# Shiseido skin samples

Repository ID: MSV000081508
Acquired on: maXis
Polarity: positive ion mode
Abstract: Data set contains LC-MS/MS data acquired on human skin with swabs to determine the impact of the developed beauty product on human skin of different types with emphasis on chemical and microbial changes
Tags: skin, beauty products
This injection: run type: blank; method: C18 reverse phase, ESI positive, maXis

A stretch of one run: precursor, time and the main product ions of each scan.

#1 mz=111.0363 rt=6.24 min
(74.930, 36) (87.003, 42) (88.021, 100) (97.033, 16)

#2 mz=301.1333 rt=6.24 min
(193.942, 94) (210.856, 79) (215.919, 100) (232.931, 53) (241.040, 56) (256.868, 30) (273.913, 35) (299.346, 25)

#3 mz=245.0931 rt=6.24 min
(99.990, 84) (186.110, 100) (190.914, 91) (203.101, 89)

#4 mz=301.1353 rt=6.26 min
(133.085, 41) (177.109, 26) (241.129, 11) (242.938, 28) (270.929, 19) (274.958, 12) (276.897, 14) (283.174, 38) (283.259, 23) (301.139, 100)

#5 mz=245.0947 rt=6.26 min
(169.830, 28) (191.919, 100) (213.868, 78)

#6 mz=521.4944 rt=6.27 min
(95.021, 49) (342.939, 71) (362.865, 64) (437.802, 39) (451.482, 43) (491.319, 40) (498.489, 100) (500.508, 46) (507.498, 63) (508.000, 51)

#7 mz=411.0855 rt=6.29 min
(235.162, 73) (296.298, 70) (310.093, 66) (314.834, 48) (338.830, 79) (365.166, 44) (390.449, 100) (393.197, 67) (395.022, 50) (409.284, 52)

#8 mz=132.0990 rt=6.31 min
(87.062, 51) (113.964, 100)

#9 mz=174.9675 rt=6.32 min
(138.969, 68) (156.960, 100) (158.068, 72) (165.104, 73)

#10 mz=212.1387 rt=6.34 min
(131.941, 26) (149.058, 40) (172.048, 30) (173.928, 49) (177.966, 42) (193.978, 26) (196.171, 20) (198.082, 30) (212.141, 100)

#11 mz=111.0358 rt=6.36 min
(77.996, 68) (88.028, 100) (92.089, 51) (101.029, 90)

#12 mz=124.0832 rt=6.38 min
(87.949, 21) (124.086, 100)

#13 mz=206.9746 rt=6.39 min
(170.960, 100) (184.957, 57) (189.994, 78)

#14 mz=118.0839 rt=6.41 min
(118.086, 100)

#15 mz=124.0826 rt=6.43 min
(88.952, 16) (106.942, 16) (124.085, 100)

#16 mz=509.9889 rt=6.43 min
(277.873, 25) (299.922, 33) (394.820, 33) (398.335, 31) (462.793, 24) (468.135, 26) (469.464, 35) (486.802, 24) (498.494, 31) (507.486, 100)

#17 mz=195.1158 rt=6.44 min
(136.089, 100) (140.960, 40) (172.009, 37) (178.997, 56)

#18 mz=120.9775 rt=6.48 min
(79.016, 23) (84.959, 100) (85.027, 5) (85.965, 7) (100.025, 9) (102.970, 14) (102.980, 20) (102.997, 38)

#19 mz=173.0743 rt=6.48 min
(149.933, 100)

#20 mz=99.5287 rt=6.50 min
(79.017, 5) (88.024, 26) (89.180, 4) (90.523, 21) (91.028, 17) (99.530, 100)

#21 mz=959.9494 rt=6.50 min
(766.723, 60) (768.660, 100) (808.633, 70) (829.663, 70) (859.605, 47) (867.565, 57) (879.196, 63) (915.893, 46) (921.043, 52) (958.387, 65)

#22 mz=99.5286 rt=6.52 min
(79.018, 26) (88.023, 100) (88.075, 4) (97.028, 19)

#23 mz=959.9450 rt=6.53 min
(511.761, 100) (710.222, 68) (724.693, 73) (761.668, 64) (762.639, 76) (790.601, 88) (824.094, 100) (868.012, 95) (891.597, 73) (917.600, 89)

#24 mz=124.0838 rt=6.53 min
(123.968, 22) (124.086, 100) (124.243, 11) (124.265, 10)

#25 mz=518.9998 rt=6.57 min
(245.923, 73) (252.904, 44) (343.035, 68) (360.846, 67) (380.995, 49) (387.847, 43) (410.848, 50) (466.796, 51) (507.500, 100) (517.014, 48)

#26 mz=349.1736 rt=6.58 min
(239.874, 61) (281.097, 49) (297.896, 63) (319.017, 58) (322.898, 40) (324.878, 49) (327.879, 43) (329.877, 52) (331.297, 42) (347.169, 100)

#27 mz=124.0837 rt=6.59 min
(106.965, 15) (124.088, 100)

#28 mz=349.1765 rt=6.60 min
(202.110, 35) (226.886, 76) (239.020, 42) (251.904, 52) (260.082, 52) (286.863, 62) (331.302, 100) (333.182, 41) (346.925, 38) (346.953, 41)

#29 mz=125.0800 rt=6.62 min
(106.939, 46) (106.995, 100) (113.038, 88)

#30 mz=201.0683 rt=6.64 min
(177.959, 17) (190.772, 20) (194.907, 13) (195.016, 13) (201.070, 100)

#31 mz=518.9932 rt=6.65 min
(229.920, 19) (283.161, 21) (339.925, 17) (395.486, 40) (404.492, 21) (428.834, 20) (498.507, 52) (498.666, 25) (501.768, 22) (507.497, 100)

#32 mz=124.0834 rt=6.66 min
(82.943, 47) (90.020, 100) (91.032, 64) (100.033, 80) (107.058, 52)

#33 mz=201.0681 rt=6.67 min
(200.125, 10) (200.204, 12) (200.229, 18) (201.073, 100) (201.115, 9)

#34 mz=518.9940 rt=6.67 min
(257.873, 17) (266.961, 15) (309.868, 14) (329.818, 13) (333.388, 15) (395.488, 15) (507.494, 100) (510.146, 13) (510.328, 21) (516.503, 17)

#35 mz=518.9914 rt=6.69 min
(168.975, 33) (396.848, 35) (411.868, 31) (448.462, 30) (497.342, 35) (498.501, 41) (498.992, 28) (500.908, 33) (507.501, 100) (511.526, 41)

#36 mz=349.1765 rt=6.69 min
(80.947, 64) (223.921, 14) (225.124, 36) (255.940, 87) (275.857, 81) (276.345, 72) (324.876, 100) (331.297, 39) (347.166, 76)

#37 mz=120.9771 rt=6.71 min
(84.958, 100) (97.026, 31) (117.996, 4)

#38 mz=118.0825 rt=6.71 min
(118.085, 100) (118.115, 7)

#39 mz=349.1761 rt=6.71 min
(217.122, 64) (273.861, 54) (280.935, 64) (319.110, 43) (320.909, 100) (327.160, 47) (327.919, 74) (331.298, 48) (335.367, 66) (339.372, 63)

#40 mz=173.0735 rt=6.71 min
(113.938, 100) (130.144, 44) (155.081, 72)

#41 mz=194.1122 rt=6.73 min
(89.066, 42) (133.931, 33) (136.037, 31) (151.932, 36) (165.064, 58) (170.959, 57) (174.970, 100) (176.970, 31)

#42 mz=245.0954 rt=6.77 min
(162.384, 6) (188.432, 3) (203.140, 17) (233.667, 22) (245.097, 100)

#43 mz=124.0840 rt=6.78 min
(123.093, 10) (124.036, 19) (124.086, 100)

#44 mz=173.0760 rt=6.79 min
(131.933, 27) (136.942, 4) (154.980, 35) (170.840, 4) (173.079, 100)

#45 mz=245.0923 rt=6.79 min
(106.088, 21) (221.144, 31) (225.011, 15) (245.096, 100)

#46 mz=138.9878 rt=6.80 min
(84.958, 43) (102.970, 22) (120.979, 100) (125.012, 7) (138.988, 89)

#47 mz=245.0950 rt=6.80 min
(124.083, 50) (169.095, 100) (209.943, 54) (210.028, 17) (229.082, 50)

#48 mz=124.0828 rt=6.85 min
(92.524, 100)

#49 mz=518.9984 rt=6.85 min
(360.377, 22) (389.882, 21) (402.913, 25) (412.840, 26) (431.821, 24) (433.499, 37) (480.492, 21) (493.815, 19) (507.492, 100) (507.995, 20)

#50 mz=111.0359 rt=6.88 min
(79.019, 100) (88.020, 56) (100.032, 73)

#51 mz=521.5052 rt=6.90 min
(244.906, 35) (281.827, 22) (292.884, 23) (340.087, 19) (442.779, 19) (445.836, 19) (488.944, 21) (498.495, 22) (507.496, 100) (516.497, 24)

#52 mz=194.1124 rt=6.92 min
(151.082, 18) (153.108, 21) (174.970, 27) (188.949, 16) (194.115, 100)

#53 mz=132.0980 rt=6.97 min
(86.095, 100) (113.961, 39) (117.961, 37) (118.963, 46)

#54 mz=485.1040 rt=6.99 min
(127.054, 92) (214.878, 73) (300.079, 67) (358.085, 100) (410.817, 69) (418.798, 80) (449.906, 84) (461.142, 73) (463.993, 78) (465.874, 94)

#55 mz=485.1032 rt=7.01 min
(135.095, 87) (201.003, 61) (228.154, 70) (253.301, 56) (340.894, 76) (345.882, 100) (361.359, 57) (402.838, 57) (466.157, 61) (469.836, 90)

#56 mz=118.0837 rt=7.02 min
(118.034, 12) (118.052, 14) (118.087, 100)

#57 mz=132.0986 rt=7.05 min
(86.094, 100) (113.962, 67) (115.963, 13) (125.961, 31) (132.098, 44)

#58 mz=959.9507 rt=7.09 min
(284.968, 39) (651.701, 94) (704.490, 50) (800.783, 100) (837.652, 99) (845.622, 66) (859.118, 44) (888.543, 45) (908.732, 32) (951.837, 82)

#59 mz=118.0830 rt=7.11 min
(90.524, 16) (118.087, 100)

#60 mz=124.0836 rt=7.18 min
(124.035, 14) (124.085, 100) (124.170, 8) (124.189, 2)

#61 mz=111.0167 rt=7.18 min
(93.044, 37) (97.037, 100) (97.953, 70) (100.012, 87) (103.892, 17)

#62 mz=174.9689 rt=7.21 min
(156.957, 15) (170.965, 19) (174.971, 100)

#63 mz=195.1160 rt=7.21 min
(158.956, 85) (195.117, 100)

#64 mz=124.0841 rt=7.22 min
(123.089, 10) (124.034, 6) (124.085, 100)

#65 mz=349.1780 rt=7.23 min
(282.129, 12) (304.188, 12) (327.061, 7) (330.850, 10) (331.219, 11) (331.304, 22) (332.296, 20) (345.285, 5) (347.218, 17) (349.182, 100)

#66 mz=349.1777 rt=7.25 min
(300.899, 91) (322.903, 92) (331.302, 100) (331.855, 84)

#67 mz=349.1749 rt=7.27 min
(328.830, 100) (331.405, 64) (332.292, 51)

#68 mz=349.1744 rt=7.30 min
(97.099, 100) (174.984, 79) (192.127, 53) (194.086, 50) (225.116, 50) (247.043, 47) (301.844, 83) (320.882, 63) (332.290, 62) (347.181, 91)

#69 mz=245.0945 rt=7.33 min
(173.107, 14) (186.884, 9) (186.928, 10) (190.129, 12) (203.200, 9) (204.999, 10) (212.144, 11) (226.155, 9) (238.916, 20) (245.097, 100)

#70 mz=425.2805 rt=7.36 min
(342.841, 8) (360.851, 7) (368.868, 7) (373.088, 4) (377.968, 7) (406.995, 17) (408.871, 21) (420.054, 6) (425.284, 100)

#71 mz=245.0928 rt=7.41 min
(80.948, 28) (161.078, 42) (203.137, 95) (204.109, 13) (220.908, 39) (221.147, 100) (228.912, 35) (238.913, 34)

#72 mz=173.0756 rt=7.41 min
(118.245, 100)

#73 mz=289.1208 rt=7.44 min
(220.935, 45) (252.876, 30) (252.980, 100) (270.808, 32) (287.202, 9)

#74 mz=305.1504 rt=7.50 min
(246.126, 43) (250.120, 100) (263.886, 85) (282.914, 82)

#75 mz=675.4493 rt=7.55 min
(305.240, 64) (358.779, 37) (377.220, 82) (389.998, 50) (405.338, 50) (513.335, 100) (598.746, 42) (618.423, 50) (656.671, 28) (670.918, 55)

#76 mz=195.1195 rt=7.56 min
(133.931, 100) (172.947, 59)

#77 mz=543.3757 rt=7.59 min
(158.962, 6) (235.952, 3) (263.814, 4) (286.001, 4) (456.859, 5) (459.809, 2) (506.788, 5) (509.175, 4) (524.728, 4) (543.383, 100)

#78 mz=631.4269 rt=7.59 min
(276.890, 89) (301.211, 50) (321.947, 77) (371.860, 73) (392.808, 69) (392.833, 47) (415.243, 49) (473.817, 95) (616.671, 82) (629.421, 100)

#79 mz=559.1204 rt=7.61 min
(284.020, 99) (341.032, 56) (373.109, 100) (375.072, 96) (478.877, 68) (506.872, 74) (517.147, 45) (534.839, 67) (536.465, 60) (553.363, 60)

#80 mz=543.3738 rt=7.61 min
(220.238, 23) (450.831, 100) (509.748, 33)

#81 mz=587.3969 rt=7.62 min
(184.888, 50) (313.206, 37) (331.182, 37) (430.778, 33) (550.724, 34) (568.781, 37) (569.536, 100) (570.538, 42) (585.397, 55) (585.448, 39)

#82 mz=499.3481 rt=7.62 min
(247.167, 77) (278.043, 93) (309.851, 76) (312.958, 78) (369.366, 100) (400.865, 51) (416.941, 50) (458.259, 60) (468.855, 54) (483.139, 75)

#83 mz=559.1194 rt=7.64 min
(288.917, 75) (293.859, 100) (350.033, 47) (381.824, 60) (446.875, 90) (450.799, 68) (497.852, 87) (522.852, 73) (543.214, 47)

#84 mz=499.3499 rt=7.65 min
(346.098, 78) (352.066, 95) (381.275, 57) (436.873, 100) (437.851, 51) (457.743, 39) (467.765, 51) (482.690, 76)

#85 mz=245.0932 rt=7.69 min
(124.085, 26) (185.031, 19) (221.148, 100) (227.116, 63)

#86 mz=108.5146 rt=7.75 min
(87.003, 100) (90.502, 15) (99.513, 70) (108.518, 71)

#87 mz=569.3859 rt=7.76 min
(174.027, 83) (402.300, 100) (417.314, 56) (421.830, 54) (429.843, 92) (442.805, 48) (458.867, 66) (535.184, 59) (539.990, 84) (549.735, 70)

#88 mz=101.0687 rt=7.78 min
(90.525, 27) (101.072, 100)

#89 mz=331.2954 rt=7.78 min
(89.042, 74) (131.086, 75) (153.160, 100) (162.907, 81) (291.153, 46) (297.214, 69) (313.293, 62) (328.376, 99)

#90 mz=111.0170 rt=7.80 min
(96.010, 58) (97.008, 45) (98.007, 100) (98.961, 24) (109.021, 44)

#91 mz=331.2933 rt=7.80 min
(165.098, 77) (173.081, 71) (183.209, 87) (259.851, 87) (288.979, 72) (307.875, 82) (311.879, 69) (313.289, 100) (314.292, 70) (326.836, 79)

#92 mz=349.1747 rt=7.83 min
(114.075, 10) (177.961, 8) (184.882, 6) (259.267, 3) (328.835, 10) (331.297, 29) (331.929, 6) (332.305, 7) (347.185, 10) (349.179, 100)

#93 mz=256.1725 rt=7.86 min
(95.016, 28) (177.173, 12) (192.917, 18) (194.132, 26) (219.196, 32) (233.936, 21) (239.142, 100) (251.907, 39)

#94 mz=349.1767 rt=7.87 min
(249.015, 67) (276.820, 60) (320.889, 100) (347.261, 35)

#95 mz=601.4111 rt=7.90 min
(190.894, 69) (284.805, 81) (301.209, 100) (352.803, 58) (360.878, 100) (433.239, 82) (509.719, 51) (522.697, 84) (540.767, 72) (555.723, 83)

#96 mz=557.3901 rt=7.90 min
(242.831, 14) (277.155, 13) (300.884, 12) (314.303, 11) (342.782, 12) (432.953, 9) (520.735, 11) (524.714, 15) (544.381, 11) (557.395, 100)

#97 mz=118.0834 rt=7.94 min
(108.518, 17) (115.961, 13) (118.085, 100)

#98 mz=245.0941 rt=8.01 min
(171.153, 100)

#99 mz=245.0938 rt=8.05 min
(124.093, 33) (148.091, 18) (204.999, 20) (205.147, 29) (206.142, 20) (245.097, 100)

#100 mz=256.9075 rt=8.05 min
(147.061, 39) (185.074, 54) (215.887, 49) (220.870, 50) (235.885, 69) (239.150, 100) (251.910, 40) (252.915, 55) (255.130, 81) (255.238, 79)
